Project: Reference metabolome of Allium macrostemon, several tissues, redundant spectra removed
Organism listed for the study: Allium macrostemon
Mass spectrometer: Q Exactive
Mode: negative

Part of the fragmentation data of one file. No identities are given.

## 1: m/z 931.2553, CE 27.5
msms <- data.frame(peak_mz = c(88.9881, 160.0166, 175.0399, 179.0565, 559.1661),
  ab = c(1000, 64, 72, 20, 33))

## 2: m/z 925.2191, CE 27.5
msms <- data.frame(peak_mz = c(71.0138, 79.9574, 96.9601, 101.0243, 133.0296, 161.0244, 162.0280, 827.2472, 828.2479),
  ab = c(28, 36, 1000, 32, 162, 411, 23, 125, 21))

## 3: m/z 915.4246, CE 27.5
msms <- data.frame(peak_mz = c(151.0036, 226.0271, 243.0300, 254.0220, 271.0247, 272.0298, 300.0275, 301.0340, 463.0881, 464.0918),
  ab = c(38, 43, 90, 40, 418, 46, 445, 117, 1000, 109))

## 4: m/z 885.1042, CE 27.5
msms <- data.frame(peak_mz = c(96.9602, 98.9559, 99.9259, 115.9208, 116.9286, 256.9394, 274.9501, 284.0329, 285.0398, 885.1021),
  ab = c(625, 198, 545, 836, 1000, 88, 180, 65, 71, 121))

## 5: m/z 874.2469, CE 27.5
msms <- data.frame(peak_mz = c(61.9883, 117.0347, 145.0295, 161.0459, 163.0401, 179.0562, 187.0402, 487.1448, 529.1564, 811.2513),
  ab = c(1000, 150, 444, 51, 62, 42, 48, 47, 100, 85))

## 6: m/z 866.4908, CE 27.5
msms <- data.frame(peak_mz = c(61.9883),
  ab = c(1000))

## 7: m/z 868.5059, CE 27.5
msms <- data.frame(peak_mz = c(61.9883),
  ab = c(1000))

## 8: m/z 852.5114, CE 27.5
msms <- data.frame(peak_mz = c(61.9883),
  ab = c(1000))

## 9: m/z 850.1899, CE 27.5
msms <- data.frame(peak_mz = c(61.9883, 151.0036, 271.0248, 299.0198, 300.0252, 301.0356, 462.0813, 463.0872, 787.1943, 788.1977),
  ab = c(48, 97, 496, 956, 200, 439, 205, 81, 1000, 241))

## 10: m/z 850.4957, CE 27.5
msms <- data.frame(peak_mz = c(61.9883),
  ab = c(1000))

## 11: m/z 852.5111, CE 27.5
msms <- data.frame(peak_mz = c(61.9883, 80.9651),
  ab = c(1000, 40))

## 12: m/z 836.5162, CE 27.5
msms <- data.frame(peak_mz = c(61.9883),
  ab = c(1000))

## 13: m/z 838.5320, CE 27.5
msms <- data.frame(peak_mz = c(61.9883),
  ab = c(1000))

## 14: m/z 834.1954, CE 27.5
msms <- data.frame(peak_mz = c(61.9883, 227.0348, 255.0299, 283.0248, 284.0324, 285.0398, 446.0860, 609.1462, 610.1492, 771.1958),
  ab = c(1000, 55, 197, 237, 274, 138, 28, 563, 109, 33))

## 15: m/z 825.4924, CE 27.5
msms <- data.frame(peak_mz = c(61.9882, 78.9588, 196.8947, 529.7124),
  ab = c(758, 467, 1000, 377))

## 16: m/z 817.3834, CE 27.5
msms <- data.frame(peak_mz = c(59.0138, 61.9883, 71.0137, 80.9652, 141.0171, 277.2171, 359.2204, 397.1343, 419.1161, 437.1257),
  ab = c(1000, 105, 24, 30, 541, 52, 34, 107, 33, 41))

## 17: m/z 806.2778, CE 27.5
msms <- data.frame(peak_mz = c(59.0138, 61.9883),
  ab = c(20, 1000))

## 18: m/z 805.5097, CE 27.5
msms <- data.frame(peak_mz = c(111.0816, 195.1390, 277.2173, 291.1966, 292.1999),
  ab = c(85, 67, 69, 1000, 110))

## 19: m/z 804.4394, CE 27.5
msms <- data.frame(peak_mz = c(61.9883),
  ab = c(1000))

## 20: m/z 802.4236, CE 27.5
msms <- data.frame(peak_mz = c(59.0138, 61.9883),
  ab = c(20, 1000))

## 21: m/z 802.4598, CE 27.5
msms <- data.frame(peak_mz = c(61.9883),
  ab = c(1000))

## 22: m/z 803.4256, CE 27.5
msms <- data.frame(peak_mz = c(61.9883, 63.9624, 78.9859, 209.1183, 277.2170),
  ab = c(52, 850, 1000, 108, 119))

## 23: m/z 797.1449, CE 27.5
msms <- data.frame(peak_mz = c(73.0295, 99.9259, 116.9286, 117.0194, 117.9288, 160.0166, 175.0401),
  ab = c(20, 119, 1000, 24, 70, 21, 25))

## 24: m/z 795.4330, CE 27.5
msms <- data.frame(peak_mz = c(73.0295, 99.9259, 116.9286, 117.0194, 117.9287),
  ab = c(22, 89, 1000, 44, 57))

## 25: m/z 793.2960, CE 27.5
msms <- data.frame(peak_mz = c(73.0295, 99.9258, 116.9286, 116.9724, 117.0194, 117.9287),
  ab = c(45, 116, 1000, 42, 94, 59))

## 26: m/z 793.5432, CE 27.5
msms <- data.frame(peak_mz = c(61.9883),
  ab = c(1000))

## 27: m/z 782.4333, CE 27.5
msms <- data.frame(peak_mz = c(61.9883),
  ab = c(1000))

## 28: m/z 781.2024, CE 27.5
msms <- data.frame(peak_mz = c(78.9591, 96.9697, 439.0853, 440.0882),
  ab = c(519, 1000, 271, 21))

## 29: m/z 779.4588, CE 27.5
msms <- data.frame(peak_mz = c(59.0138, 71.0137, 195.1389, 205.1236, 223.1339, 224.1376, 253.0928, 277.2172, 278.2211, 459.2237),
  ab = c(190, 37, 88, 97, 1000, 85, 84, 706, 89, 140))

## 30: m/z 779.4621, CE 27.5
msms <- data.frame(peak_mz = c(96.9601, 265.1476, 266.1509),
  ab = c(695, 1000, 77))

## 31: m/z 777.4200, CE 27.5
msms <- data.frame(peak_mz = c(59.0137, 61.9883, 71.0138, 87.0086, 101.0249, 542.4600, 592.1034, 603.0416, 618.1682, 777.4194),
  ab = c(82, 123, 107, 52, 100, 49, 49, 47, 54, 1000))

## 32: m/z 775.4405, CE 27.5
msms <- data.frame(peak_mz = c(61.9884, 136.0167, 189.0859, 189.1057, 211.1329, 219.1515, 276.8032, 277.2158, 534.4008),
  ab = c(1000, 148, 152, 147, 294, 154, 160, 247, 164))

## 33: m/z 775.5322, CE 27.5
msms <- data.frame(peak_mz = c(61.9883),
  ab = c(1000))

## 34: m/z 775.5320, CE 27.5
msms <- data.frame(peak_mz = c(61.9883),
  ab = c(1000))

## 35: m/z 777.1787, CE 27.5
msms <- data.frame(peak_mz = c(78.9591, 79.9574, 96.9602, 96.9693, 160.0166, 175.0400, 397.1149),
  ab = c(131, 37, 1000, 130, 49, 58, 24))

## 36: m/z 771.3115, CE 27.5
msms <- data.frame(peak_mz = c(73.0295, 99.9259, 116.9286, 116.9724, 117.0194, 117.9287),
  ab = c(36, 107, 1000, 24, 65, 52))

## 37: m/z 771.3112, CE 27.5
msms <- data.frame(peak_mz = c(73.0295, 99.9259, 116.9286, 117.0194, 117.9288),
  ab = c(20, 115, 1000, 34, 58))

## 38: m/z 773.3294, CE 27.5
msms <- data.frame(peak_mz = c(78.9591, 79.9574, 96.9602, 96.9696),
  ab = c(210, 34, 1000, 270))

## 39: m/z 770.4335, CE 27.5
msms <- data.frame(peak_mz = c(61.9883, 295.2274),
  ab = c(1000, 29))

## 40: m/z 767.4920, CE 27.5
msms <- data.frame(peak_mz = c(60.9931, 87.0088, 88.9881, 89.0245),
  ab = c(150, 56, 1000, 43))

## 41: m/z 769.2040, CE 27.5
msms <- data.frame(peak_mz = c(60.9931, 88.9881, 160.0167, 175.0398),
  ab = c(164, 1000, 42, 57))

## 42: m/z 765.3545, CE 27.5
msms <- data.frame(peak_mz = c(60.9931, 87.0088, 88.0040, 88.9881, 89.0244),
  ab = c(177, 48, 32, 1000, 108))

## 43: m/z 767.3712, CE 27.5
msms <- data.frame(peak_mz = c(60.9931, 61.9883, 87.0088, 88.0041, 88.9881, 89.0244),
  ab = c(191, 57, 29, 33, 1000, 99))

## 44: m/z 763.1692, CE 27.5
msms <- data.frame(peak_mz = c(59.0138, 79.9574, 89.0244, 96.9601, 133.0296, 161.0245, 179.0347, 179.0561, 383.0981, 665.1939),
  ab = c(31, 37, 35, 1000, 167, 629, 32, 36, 31, 143))

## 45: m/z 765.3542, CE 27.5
msms <- data.frame(peak_mz = c(60.9931, 87.0088, 88.0039, 88.9881, 89.0244),
  ab = c(193, 40, 33, 1000, 103))

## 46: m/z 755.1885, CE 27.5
msms <- data.frame(peak_mz = c(59.0138, 60.9931, 88.9881, 89.0246, 133.0296, 161.0245, 162.0279, 179.0352, 179.0562, 665.1935),
  ab = c(50, 122, 602, 48, 247, 1000, 60, 58, 66, 204))

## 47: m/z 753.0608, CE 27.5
msms <- data.frame(peak_mz = c(96.9601, 98.9560, 99.9259, 115.9208, 116.9286, 142.9446, 256.9397, 274.9503, 531.2809, 753.0589),
  ab = c(171, 115, 417, 690, 1000, 73, 109, 145, 78, 131))

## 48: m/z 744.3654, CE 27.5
msms <- data.frame(peak_mz = c(61.9883),
  ab = c(1000))

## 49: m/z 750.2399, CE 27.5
msms <- data.frame(peak_mz = c(61.9883),
  ab = c(1000))

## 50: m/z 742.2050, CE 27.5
msms <- data.frame(peak_mz = c(61.9883, 160.0164, 175.0398, 179.0561, 193.0504, 397.1130),
  ab = c(1000, 39, 74, 21, 20, 39))

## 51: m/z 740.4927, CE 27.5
msms <- data.frame(peak_mz = c(61.9883),
  ab = c(1000))

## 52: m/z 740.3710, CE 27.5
msms <- data.frame(peak_mz = c(61.9883),
  ab = c(1000))

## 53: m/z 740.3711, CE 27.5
msms <- data.frame(peak_mz = c(61.9883),
  ab = c(1000))

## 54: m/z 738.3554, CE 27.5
msms <- data.frame(peak_mz = c(61.9883),
  ab = c(1000))

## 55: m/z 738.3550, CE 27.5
msms <- data.frame(peak_mz = c(61.9883),
  ab = c(1000))

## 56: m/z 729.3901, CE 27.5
msms <- data.frame(peak_mz = c(61.9883, 72.9931, 75.0088, 96.9596, 255.2334, 397.1350, 415.1466),
  ab = c(124, 24, 1000, 20, 28, 51, 25))

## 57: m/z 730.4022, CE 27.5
msms <- data.frame(peak_mz = c(61.9883),
  ab = c(1000))

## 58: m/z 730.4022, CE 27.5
msms <- data.frame(peak_mz = c(61.9883),
  ab = c(1000))

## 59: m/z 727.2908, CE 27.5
msms <- data.frame(peak_mz = c(64.9524, 79.9574, 80.9651, 112.9373, 129.0381, 143.9015, 144.9093, 274.9545, 275.9567),
  ab = c(41, 424, 111, 1000, 106, 211, 105, 686, 35))

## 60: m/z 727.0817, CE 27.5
msms <- data.frame(peak_mz = c(99.9259, 116.9286, 117.9287),
  ab = c(107, 1000, 58))

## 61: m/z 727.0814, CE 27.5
msms <- data.frame(peak_mz = c(99.9259, 116.9286, 117.9287),
  ab = c(105, 1000, 60))

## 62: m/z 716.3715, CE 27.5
msms <- data.frame(peak_mz = c(61.9883),
  ab = c(1000))

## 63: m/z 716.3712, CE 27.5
msms <- data.frame(peak_mz = c(61.9883),
  ab = c(1000))

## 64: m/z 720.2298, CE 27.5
msms <- data.frame(peak_mz = c(61.9883),
  ab = c(1000))

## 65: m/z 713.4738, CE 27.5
msms <- data.frame(peak_mz = c(59.0135, 71.0137, 136.1766, 185.8233, 195.0921, 275.2795, 430.2486, 530.0877, 677.4933, 713.4736),
  ab = c(8, 12, 9, 9, 8, 8, 9, 9, 26, 1000))

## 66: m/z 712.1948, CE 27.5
msms <- data.frame(peak_mz = c(61.9883, 117.0347, 145.0296, 179.0562, 367.1033, 649.1975),
  ab = c(1000, 33, 153, 35, 42, 30))

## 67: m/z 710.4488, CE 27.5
msms <- data.frame(peak_mz = c(61.9883),
  ab = c(1000))

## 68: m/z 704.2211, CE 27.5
msms <- data.frame(peak_mz = c(59.0138, 61.9883),
  ab = c(31, 1000))

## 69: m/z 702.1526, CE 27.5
msms <- data.frame(peak_mz = c(61.9883, 270.0167, 300.0274, 313.0351, 314.0420, 315.0505, 477.1039, 639.1564, 640.1579),
  ab = c(1000, 23, 22, 76, 21, 57, 72, 124, 20))

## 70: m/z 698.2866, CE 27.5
msms <- data.frame(peak_mz = c(59.0139, 61.9883),
  ab = c(22, 1000))

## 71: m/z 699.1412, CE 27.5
msms <- data.frame(peak_mz = c(59.0140, 60.9931, 88.9881, 227.0353, 255.0298, 284.0328, 285.0403, 609.1462, 610.1523),
  ab = c(22, 181, 1000, 39, 71, 76, 140, 224, 37))

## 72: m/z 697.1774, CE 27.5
msms <- data.frame(peak_mz = c(59.0138, 121.0294),
  ab = c(1000, 22))

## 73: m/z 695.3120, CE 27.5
msms <- data.frame(peak_mz = c(59.0138, 61.9883, 78.9591, 279.2324, 695.3118),
  ab = c(1000, 54, 135, 28, 468))

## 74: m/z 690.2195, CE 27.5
msms <- data.frame(peak_mz = c(61.9883),
  ab = c(1000))

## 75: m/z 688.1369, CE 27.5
msms <- data.frame(peak_mz = c(61.9884, 151.0036, 178.9985, 243.0295, 255.0297, 271.0247, 300.0275, 301.0346, 625.1408, 626.1440),
  ab = c(44, 110, 60, 74, 209, 442, 804, 332, 1000, 155))

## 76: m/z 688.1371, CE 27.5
msms <- data.frame(peak_mz = c(61.9883, 151.0039, 243.0298, 255.0298, 271.0247, 300.0274, 301.0332, 463.0884, 625.1410, 626.1438),
  ab = c(68, 69, 81, 235, 540, 1000, 202, 88, 881, 152))

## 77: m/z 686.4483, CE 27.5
msms <- data.frame(peak_mz = c(61.9883, 79.9576),
  ab = c(1000, 28))

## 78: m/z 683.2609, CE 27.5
msms <- data.frame(peak_mz = c(61.9883, 134.0374, 149.0609, 267.0658, 282.0899, 297.1132, 460.1398, 475.1650, 490.1873, 683.2599),
  ab = c(411, 567, 291, 202, 233, 333, 173, 134, 1000, 488))

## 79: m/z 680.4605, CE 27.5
msms <- data.frame(peak_mz = c(61.9883),
  ab = c(1000))

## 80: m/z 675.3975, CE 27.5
msms <- data.frame(peak_mz = c(121.0296, 147.0452, 149.0245, 150.0278, 164.0480, 165.0509, 179.0711, 223.0611, 224.0644, 451.3288),
  ab = c(148, 54, 806, 33, 529, 23, 28, 1000, 57, 181))

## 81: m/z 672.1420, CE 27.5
msms <- data.frame(peak_mz = c(61.9883, 255.0297, 256.0338, 283.0247, 284.0302, 285.0401, 446.0848, 447.0923, 609.1459, 610.1484),
  ab = c(710, 359, 40, 795, 120, 80, 117, 60, 1000, 159))

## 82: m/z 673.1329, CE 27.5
msms <- data.frame(peak_mz = c(61.9883, 78.9592, 96.9602, 171.1024, 174.0173, 223.1359, 453.9287),
  ab = c(1000, 394, 157, 156, 129, 238, 124))

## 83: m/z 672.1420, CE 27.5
msms <- data.frame(peak_mz = c(61.9883, 151.0039, 227.0352, 228.0395, 255.0300, 256.0355, 284.0327, 285.0397, 609.1462, 610.1487),
  ab = c(1000, 31, 285, 21, 540, 72, 816, 246, 965, 171))

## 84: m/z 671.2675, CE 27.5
msms <- data.frame(peak_mz = c(61.9883, 63.9613, 71.1024, 104.8831, 160.1996, 163.1154, 215.8334, 358.2531, 671.2684),
  ab = c(129, 49, 119, 52, 48, 47, 51, 54, 1000))

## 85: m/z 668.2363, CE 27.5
msms <- data.frame(peak_mz = c(61.9883, 171.1031),
  ab = c(1000, 24))

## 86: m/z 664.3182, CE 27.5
msms <- data.frame(peak_mz = c(61.9883),
  ab = c(1000))

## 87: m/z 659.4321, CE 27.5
msms <- data.frame(peak_mz = c(59.0138),
  ab = c(1000))

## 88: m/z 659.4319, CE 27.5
msms <- data.frame(peak_mz = c(59.0138),
  ab = c(1000))

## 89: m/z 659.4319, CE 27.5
msms <- data.frame(peak_mz = c(59.0138),
  ab = c(1000))

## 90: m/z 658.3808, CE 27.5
msms <- data.frame(peak_mz = c(61.9883),
  ab = c(1000))

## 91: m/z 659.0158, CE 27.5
msms <- data.frame(peak_mz = c(59.0138, 174.9925, 192.9587, 201.0255, 217.0030, 359.0147, 360.0167, 374.9922, 375.9948, 517.0038),
  ab = c(632, 237, 49, 161, 1000, 326, 34, 499, 26, 86))

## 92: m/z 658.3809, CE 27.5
msms <- data.frame(peak_mz = c(61.9883),
  ab = c(1000))

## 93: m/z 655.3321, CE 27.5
msms <- data.frame(peak_mz = c(59.0138, 61.9884, 97.0295, 141.0172, 152.9951, 255.2320, 256.2346, 277.2185, 339.0018, 595.2916),
  ab = c(1000, 91, 43, 696, 34, 38, 30, 38, 105, 53))

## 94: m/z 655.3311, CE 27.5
msms <- data.frame(peak_mz = c(59.0138, 61.9883, 78.9590, 97.0294, 141.0171, 142.0509, 171.9465, 277.2176, 339.0019, 595.2921),
  ab = c(1000, 72, 43, 46, 653, 39, 62, 40, 68, 40))

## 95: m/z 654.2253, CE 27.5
msms <- data.frame(peak_mz = c(61.9883),
  ab = c(1000))

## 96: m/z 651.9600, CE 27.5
msms <- data.frame(peak_mz = c(59.0138, 61.9883),
  ab = c(61, 1000))

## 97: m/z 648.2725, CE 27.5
msms <- data.frame(peak_mz = c(61.9883),
  ab = c(1000))

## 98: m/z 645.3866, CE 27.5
msms <- data.frame(peak_mz = c(89.0397, 117.0347, 134.0374, 135.0407, 149.0607, 193.0505, 194.0539, 451.3286),
  ab = c(34, 98, 951, 28, 60, 1000, 43, 163))

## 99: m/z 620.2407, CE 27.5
msms <- data.frame(peak_mz = c(61.9883),
  ab = c(1000))

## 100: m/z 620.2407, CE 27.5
msms <- data.frame(peak_mz = c(61.9883),
  ab = c(1000))

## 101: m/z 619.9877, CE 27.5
msms <- data.frame(peak_mz = c(61.9883),
  ab = c(1000))

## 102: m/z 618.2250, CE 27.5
msms <- data.frame(peak_mz = c(61.9883),
  ab = c(1000))

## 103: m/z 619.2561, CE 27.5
msms <- data.frame(peak_mz = c(416.1644, 459.1826, 460.1854, 473.1990, 518.1959, 532.2123, 533.2190, 534.2214, 587.2295, 619.2559),
  ab = c(154, 861, 104, 151, 450, 92, 1000, 102, 94, 709))

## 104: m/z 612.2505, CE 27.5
msms <- data.frame(peak_mz = c(61.9883),
  ab = c(1000))

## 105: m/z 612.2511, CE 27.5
msms <- data.frame(peak_mz = c(61.9883),
  ab = c(1000))

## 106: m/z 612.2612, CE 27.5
msms <- data.frame(peak_mz = c(73.0295, 99.9259, 116.9286, 117.0194, 117.9287),
  ab = c(29, 75, 1000, 58, 43))

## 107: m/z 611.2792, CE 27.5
msms <- data.frame(peak_mz = c(78.9590, 96.8935, 96.9600, 96.9695, 113.9265, 126.0268, 226.1001, 277.2173, 372.0647),
  ab = c(686, 20, 532, 1000, 24, 25, 21, 69, 21))

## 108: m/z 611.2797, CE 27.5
msms <- data.frame(peak_mz = c(78.9591, 96.9601, 96.9696, 98.9066, 113.9262, 277.2168),
  ab = c(709, 477, 1000, 30, 29, 43))

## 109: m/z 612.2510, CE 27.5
msms <- data.frame(peak_mz = c(61.9883),
  ab = c(1000))

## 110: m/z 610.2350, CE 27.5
msms <- data.frame(peak_mz = c(61.9883),
  ab = c(1000))

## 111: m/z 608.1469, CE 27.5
msms <- data.frame(peak_mz = c(61.9883),
  ab = c(1000))

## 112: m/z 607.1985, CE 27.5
msms <- data.frame(peak_mz = c(78.9591, 115.9208, 116.9286, 152.9958, 179.8922, 180.9005, 196.8949, 236.9261, 279.2335, 607.1981),
  ab = c(1000, 314, 255, 317, 295, 236, 497, 229, 162, 610))

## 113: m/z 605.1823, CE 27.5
msms <- data.frame(peak_mz = c(78.9590, 99.9258, 115.9208, 116.9287, 152.9959, 179.8921, 180.9002, 196.8949, 236.9265, 605.1832),
  ab = c(1000, 166, 382, 252, 295, 250, 237, 515, 163, 520))

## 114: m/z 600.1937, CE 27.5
msms <- data.frame(peak_mz = c(61.9883),
  ab = c(1000))

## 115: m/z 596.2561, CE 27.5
msms <- data.frame(peak_mz = c(61.9883, 83.0502),
  ab = c(1000, 25))

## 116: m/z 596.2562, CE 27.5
msms <- data.frame(peak_mz = c(61.9883),
  ab = c(1000))

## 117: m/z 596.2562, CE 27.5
msms <- data.frame(peak_mz = c(61.9883),
  ab = c(1000))

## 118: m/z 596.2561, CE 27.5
msms <- data.frame(peak_mz = c(61.9883, 153.0195),
  ab = c(1000, 32))
